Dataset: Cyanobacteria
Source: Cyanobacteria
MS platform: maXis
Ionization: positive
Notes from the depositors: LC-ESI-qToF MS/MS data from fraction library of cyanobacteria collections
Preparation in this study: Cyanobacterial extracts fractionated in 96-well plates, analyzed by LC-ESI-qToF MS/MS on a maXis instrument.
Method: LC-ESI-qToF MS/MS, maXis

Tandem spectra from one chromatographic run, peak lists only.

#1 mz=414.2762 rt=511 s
# mass/charge	Relative %
123.1148	4.8
175.1175	3.7
239.8107	3.8
260.1548	4.2
282.1021	3.7
324.8813	4.3
373.1704	3.9
373.2296	5.6
412.2558	16.1
414.2754	100.0

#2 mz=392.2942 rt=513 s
# mass/charge	Relative %
111.1137	11.1
111.1354	5.2
133.1012	31.5
134.1061	9.8
147.1147	9.4
173.1373	7.8
257.2245	14.4
295.7148	5.1
390.2769	7.8
392.2947	100.0

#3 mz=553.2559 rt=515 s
# mass/charge	Relative %
159.0249	6.0
227.1749	5.3
249.1625	7.5
253.1116	5.2
269.2216	5.4
289.1799	5.3
350.9308	5.7
430.9346	5.3
518.3484	5.7
553.2553	100.0

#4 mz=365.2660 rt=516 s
# mass/charge	Relative %
149.0953	24.2
158.9658	15.0
193.1213	8.6
223.1593	10.6
251.1670	23.4
263.1603	91.6
264.1644	8.3
292.2035	7.7
347.2575	10.2
365.2657	100.0

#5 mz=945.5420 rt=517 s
# mass/charge	Relative %
145.0660	9.6
187.0238	9.6
365.1893	9.1
379.1819	10.2
414.2701	14.9
424.9355	9.1
553.2559	100.0
554.2614	48.4
555.2669	13.2
569.2314	10.2

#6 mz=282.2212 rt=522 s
# mass/charge	Relative %
97.0992	6.4
134.0951	20.3
171.0950	7.4
226.1536	8.4
247.2368	7.6
257.1136	6.6
257.7619	7.4
280.1696	8.4
280.2019	14.0
282.2201	100.0

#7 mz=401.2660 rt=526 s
# mass/charge	Relative %
193.0822	36.3
200.9545	10.9
207.1211	10.3
233.1113	11.2
267.1320	11.2
325.8757	10.1
376.6619	12.4
399.2097	100.0
399.3135	12.5
401.2679	67.6

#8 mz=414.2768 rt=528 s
# mass/charge	Relative %
248.0458	8.2
257.1369	8.2
272.0152	8.7
285.1163	9.4
287.1676	9.1
304.2755	7.9
326.2361	8.0
337.1981	8.7
370.8756	8.5
414.2759	100.0

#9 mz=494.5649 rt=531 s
# mass/charge	Relative %
124.9122	3.6
133.0880	4.4
195.0755	3.5
226.9508	10.7
243.2873	4.9
288.9206	8.1
383.3856	3.4
428.8661	3.3
483.2666	3.3
494.5649	100.0

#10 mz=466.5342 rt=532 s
# mass/charge	Relative %
226.9521	5.7
251.1164	5.7
265.9614	5.8
271.3246	5.6
277.1686	7.0
399.2834	6.2
451.2813	5.3
463.2690	5.6
464.2835	10.3
466.5327	100.0

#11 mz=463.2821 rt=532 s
# mass/charge	Relative %
159.1096	26.4
214.2446	32.0
242.2821	24.4
243.2869	30.0
359.2595	24.4
392.0501	24.9
423.2961	29.4
443.2331	30.0
460.2598	28.4
463.2781	100.0

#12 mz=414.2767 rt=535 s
# mass/charge	Relative %
226.1492	7.3
230.9304	12.8
236.1101	7.6
240.1552	8.1
288.1642	8.4
326.1837	8.0
347.2356	7.6
397.2621	9.5
412.2632	7.8
414.2744	100.0

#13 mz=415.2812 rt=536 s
# mass/charge	Relative %
107.0852	15.0
151.1133	18.2
189.1276	14.2
205.1372	14.0
247.1329	24.2
267.1637	18.2
285.1952	14.2
350.8874	17.4
413.2787	23.2
415.2779	100.0

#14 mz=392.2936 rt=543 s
# mass/charge	Relative %
133.0989	12.4
184.2360	9.7
187.1436	13.9
207.1843	8.5
209.1200	8.7
279.1115	8.8
319.9993	8.5
334.1924	8.8
350.7592	8.5
392.2936	100.0

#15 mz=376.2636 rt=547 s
# mass/charge	Relative %
157.1009	22.6
166.1150	7.4
185.1322	11.8
188.1578	8.3
241.1936	52.9
249.1466	31.4
269.1921	8.5
284.1685	7.8
315.6771	7.4
376.2619	100.0

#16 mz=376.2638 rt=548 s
# mass/charge	Relative %
149.1286	5.9
157.0989	30.8
185.1285	7.7
186.1346	9.6
187.1434	9.2
241.1945	72.1
242.1967	16.2
249.1460	6.8
333.2758	5.6
376.2641	100.0

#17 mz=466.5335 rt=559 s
# mass/charge	Relative %
196.1670	3.4
258.1265	3.0
391.2248	5.8
392.2263	6.1
409.2327	3.2
410.2461	6.0
411.3134	3.4
432.2978	26.9
433.3010	8.5
466.5328	100.0

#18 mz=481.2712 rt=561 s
# mass/charge	Relative %
330.9358	12.1
407.1933	13.3
408.2054	11.2
410.2035	13.9
441.2979	11.2
442.3041	11.7
448.2724	100.0
449.2770	24.7
479.2863	12.8
481.2694	59.4

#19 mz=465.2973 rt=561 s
# mass/charge	Relative %
242.2856	33.7
271.3250	31.4
335.1655	31.4
370.2533	39.1
391.2228	36.1
418.2860	49.7
432.2975	95.3
433.2970	100.0
449.2885	33.7
465.2970	66.8

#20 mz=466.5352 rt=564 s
# mass/charge	Relative %
107.0852	3.3
121.9269	3.2
212.8921	3.6
240.2664	2.9
398.2462	3.5
416.2275	3.8
432.3024	3.4
450.4109	3.0
464.2784	3.0
466.5311	100.0

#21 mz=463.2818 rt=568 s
# mass/charge	Relative %
198.2045	8.1
231.1307	8.2
231.1640	8.9
242.2859	7.9
255.1260	7.6
371.1275	8.7
391.2469	8.1
432.3003	13.8
461.3336	7.8
463.2844	100.0

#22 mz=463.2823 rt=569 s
# mass/charge	Relative %
149.0899	16.8
191.0190	17.6
228.9092	17.9
231.1219	15.8
242.2814	16.5
262.9264	16.8
330.9076	15.8
417.2813	17.9
432.2926	15.8
463.2846	100.0

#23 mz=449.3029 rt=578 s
# mass/charge	Relative %
222.9999	8.4
242.9212	11.0
337.1796	22.7
338.1812	20.7
349.1688	9.5
377.2096	26.1
392.2292	94.0
393.2370	70.8
412.2946	10.1
449.3004	100.0

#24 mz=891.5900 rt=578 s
# mass/charge	Relative %
408.2029	13.2
409.2089	8.3
410.2079	3.0
465.2757	100.0
466.2754	29.4
466.5312	5.4
467.2794	17.2
467.5250	3.7
468.2900	6.7
498.8982	3.1

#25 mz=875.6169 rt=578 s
# mass/charge	Relative %
337.1783	14.7
392.2328	31.9
393.2395	19.1
411.2929	6.8
449.3012	100.0
450.3051	23.1
647.3930	6.8
740.7276	7.1
758.0294	6.6
872.5845	7.5

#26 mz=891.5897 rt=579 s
# mass/charge	Relative %
226.9521	4.2
408.2028	15.8
409.2074	7.6
449.2980	4.4
465.2758	100.0
466.2798	38.4
466.5325	8.6
467.2762	10.8
467.5342	4.1
468.2774	5.7

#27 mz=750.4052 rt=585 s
# mass/charge	Relative %
150.1051	13.9
226.9487	20.0
387.2231	14.6
466.5197	13.0
693.3665	16.4
709.3783	100.0
710.3922	52.7
711.3835	74.3
712.3843	24.8
726.7300	12.0

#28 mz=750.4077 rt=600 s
# mass/charge	Relative %
226.9486	4.6
465.2134	5.0
693.3547	6.7
695.3340	4.9
709.3754	100.0
710.3801	33.5
711.3764	45.3
712.3829	20.4
713.3919	4.9
750.4037	8.2

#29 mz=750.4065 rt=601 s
# mass/charge	Relative %
226.9489	3.6
465.2076	3.8
669.1733	3.6
693.3616	3.6
709.3799	100.0
710.3817	41.6
711.3793	43.2
712.3792	19.4
713.3762	5.4
750.4039	4.9

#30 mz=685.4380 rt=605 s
# mass/charge	Relative %
158.9614	11.1
173.1375	9.8
226.9540	42.8
263.1313	9.8
280.8938	11.7
362.9278	16.9
430.9123	10.2
682.6353	15.7
683.6361	13.4
685.4399	100.0

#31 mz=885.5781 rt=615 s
# mass/charge	Relative %
226.9506	8.9
301.1363	6.2
362.9223	4.9
413.2628	38.5
414.2654	12.7
494.5629	78.3
495.2961	100.0
495.5657	33.7
496.2979	42.7
496.5668	11.7

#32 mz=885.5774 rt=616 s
# mass/charge	Relative %
226.9487	5.5
301.1384	5.8
413.2623	29.5
414.2702	14.5
494.5648	94.1
495.2978	100.0
495.5662	37.1
496.2995	31.1
497.3075	7.1
885.5771	7.1

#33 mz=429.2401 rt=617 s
# mass/charge	Relative %
109.1013	31.5
146.1345	6.4
158.9639	25.4
226.9508	100.0
268.2650	6.6
311.2998	8.9
347.2114	13.5
393.3768	9.7
427.2926	15.3
429.2391	31.5

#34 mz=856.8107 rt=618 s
# mass/charge	Relative %
158.9593	10.1
226.9544	17.5
336.9336	8.8
413.2744	10.7
432.2652	8.8
449.2380	8.9
456.8254	8.9
466.5338	100.0
467.5332	37.8
734.7291	8.4

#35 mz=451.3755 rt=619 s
# mass/charge	Relative %
242.9179	5.0
261.0315	5.3
324.3320	4.8
334.8224	4.6
381.2974	5.3
382.3145	4.3
413.2652	38.3
414.2649	6.0
449.2884	5.0
451.3732	100.0

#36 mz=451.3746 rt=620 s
# mass/charge	Relative %
182.8977	5.0
200.8692	4.7
208.9491	4.7
243.9454	6.9
335.1959	6.2
412.1237	5.7
413.1952	5.4
413.2636	26.7
449.1525	5.1
451.3725	100.0

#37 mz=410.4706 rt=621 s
# mass/charge	Relative %
109.0965	12.4
189.0153	14.6
267.2743	14.9
272.9497	14.3
295.1493	15.2
301.1472	18.3
371.1541	32.0
372.1661	12.4
408.2377	15.8
410.4717	100.0

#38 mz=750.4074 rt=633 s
# mass/charge	Relative %
693.3509	4.1
709.3787	100.0
710.3826	48.8
711.3801	48.2
712.3831	20.6
713.3824	5.5
750.4047	6.2

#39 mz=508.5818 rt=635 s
# mass/charge	Relative %
210.1305	11.4
242.2759	10.2
279.0939	10.8
305.1666	9.9
306.9041	11.4
413.2643	11.8
438.1065	9.7
486.3205	9.7
504.5771	11.0
508.5775	100.0

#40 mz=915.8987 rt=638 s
# mass/charge	Relative %
158.9654	9.3
226.9494	31.0
243.9269	9.3
278.1570	9.3
308.9613	9.1
494.5630	100.0
495.5661	57.3
536.3130	9.3
591.2652	14.0
782.7993	14.7

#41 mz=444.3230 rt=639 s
# mass/charge	Relative %
123.1101	7.0
184.9116	7.7
226.9544	12.9
227.9460	7.2
288.9254	8.6
306.8959	10.3
403.2031	7.2
441.2982	10.9
442.3176	11.2
444.3228	100.0

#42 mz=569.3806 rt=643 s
# mass/charge	Relative %
158.9646	25.8
226.9519	54.7
227.9541	24.2
294.9381	37.6
362.9258	53.6
363.9215	12.2
430.9117	63.6
431.9117	15.0
566.5722	11.0
569.3799	100.0

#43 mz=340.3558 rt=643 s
# mass/charge	Relative %
88.0772	9.1
181.1016	6.3
226.9493	6.1
263.1241	5.9
270.9807	6.3
301.1399	5.7
303.3060	6.4
338.2681	7.9
338.3459	12.6
340.3559	100.0

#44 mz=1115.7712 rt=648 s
# mass/charge	Relative %
158.9607	8.6
226.9467	19.0
325.0197	8.8
362.9218	21.3
471.1005	10.8
569.3789	100.0
570.3832	23.9
571.3899	10.9
976.8325	9.6
1066.4301	8.8

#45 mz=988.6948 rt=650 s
# mass/charge	Relative %
226.9512	22.2
430.9169	11.8
438.5055	13.8
439.4995	10.2
441.3003	100.0
441.3391	25.3
442.3023	15.1
443.2960	15.3
569.3784	28.3
570.3843	17.8

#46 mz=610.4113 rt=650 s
# mass/charge	Relative %
146.1182	10.9
182.9014	10.4
252.8710	9.6
268.9575	13.3
336.9298	13.7
404.9109	21.3
569.3805	100.0
570.3855	21.8
571.3845	11.3
578.3781	11.8

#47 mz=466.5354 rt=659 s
# mass/charge	Relative %
159.0433	48.4
174.0177	46.3
206.9942	56.8
227.0592	48.4
312.2442	47.4
360.0599	54.7
365.1094	49.5
421.9883	60.0
464.7158	100.0
466.5380	47.4

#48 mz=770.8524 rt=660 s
# mass/charge	Relative %
159.0398	21.9
227.0590	100.0
363.1046	26.2
431.1197	51.4
432.1172	9.3
499.1359	18.9
567.1627	24.4
568.1759	9.2
635.1776	14.7
703.2000	22.0

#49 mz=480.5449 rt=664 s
# mass/charge	Relative %
228.2315	8.3
256.2635	18.0
256.2965	8.8
257.2624	5.0
312.3293	7.0
341.3832	5.4
440.1339	5.5
441.2965	65.9
442.2971	21.2
480.5423	100.0

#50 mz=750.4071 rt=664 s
# mass/charge	Relative %
158.9633	8.7
226.9487	7.1
582.8645	5.4
693.3439	8.3
709.3772	100.0
710.3823	48.5
711.3807	59.5
712.3839	26.6
746.8439	5.7
750.4047	19.4

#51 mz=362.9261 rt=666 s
# mass/charge	Relative %
90.9959	6.0
159.0029	71.7
227.0052	100.0
228.0143	7.9
263.1871	10.6
295.0648	7.9
360.4024	8.4
361.2450	12.3
361.2814	6.8
361.3319	6.5

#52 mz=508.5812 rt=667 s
# mass/charge	Relative %
203.1115	26.8
227.0081	52.7
306.9689	25.9
318.8659	26.8
366.9842	23.2
370.1638	21.9
425.8720	23.7
441.4046	100.0
442.4113	61.2
506.5892	25.4

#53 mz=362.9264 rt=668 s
# mass/charge	Relative %
159.0016	100.0
227.0061	72.0
228.0101	5.5
229.0135	6.4
230.0634	4.9
263.2395	5.5
323.0477	6.6
361.2495	6.1
361.2874	4.5
361.3295	4.4

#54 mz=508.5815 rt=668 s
# mass/charge	Relative %
227.0086	33.7
252.9361	21.8
285.2595	21.8
371.2520	30.0
437.3658	26.7
441.4028	100.0
467.4703	23.5
483.9377	22.6
485.9499	22.6
492.6826	27.6

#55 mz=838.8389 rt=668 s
# mass/charge	Relative %
159.0002	9.2
227.0073	100.0
228.0115	10.1
363.0176	16.3
431.0237	23.3
567.0311	31.3
568.0280	8.3
635.0338	14.6
703.0386	33.1
835.7975	11.0

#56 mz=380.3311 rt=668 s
# mass/charge	Relative %
106.0883	32.5
120.1089	30.6
134.1300	100.0
135.1358	30.0
157.0467	36.3
159.0018	65.0
228.2881	27.5
252.2338	27.5
322.3313	59.4
323.3379	51.2

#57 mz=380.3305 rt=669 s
# mass/charge	Relative %
106.0683	4.4
134.0953	17.2
135.0978	8.3
158.9621	5.1
243.9491	5.1
323.2528	5.8
336.9483	4.9
340.8579	6.1
350.2742	4.8
380.3296	100.0

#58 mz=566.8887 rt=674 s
# mass/charge	Relative %
158.9633	23.0
226.9486	87.0
256.2592	10.9
263.1231	11.9
294.9340	26.2
295.9476	21.1
297.3051	10.6
362.9249	100.0
430.9107	29.2
498.9208	12.1

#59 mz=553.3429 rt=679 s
# mass/charge	Relative %
226.9438	8.7
254.2754	10.2
441.2158	7.9
497.2761	100.0
498.2791	25.2
499.2853	8.7
549.7903	6.3
550.5939	12.0
550.6300	9.8
551.3800	6.8

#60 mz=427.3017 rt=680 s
# mass/charge	Relative %
158.9641	17.5
226.9475	100.0
236.8779	8.3
315.2053	8.3
359.2286	8.7
362.9237	11.9
425.3084	10.3
425.3516	10.1
425.3885	8.3
427.3014	21.9
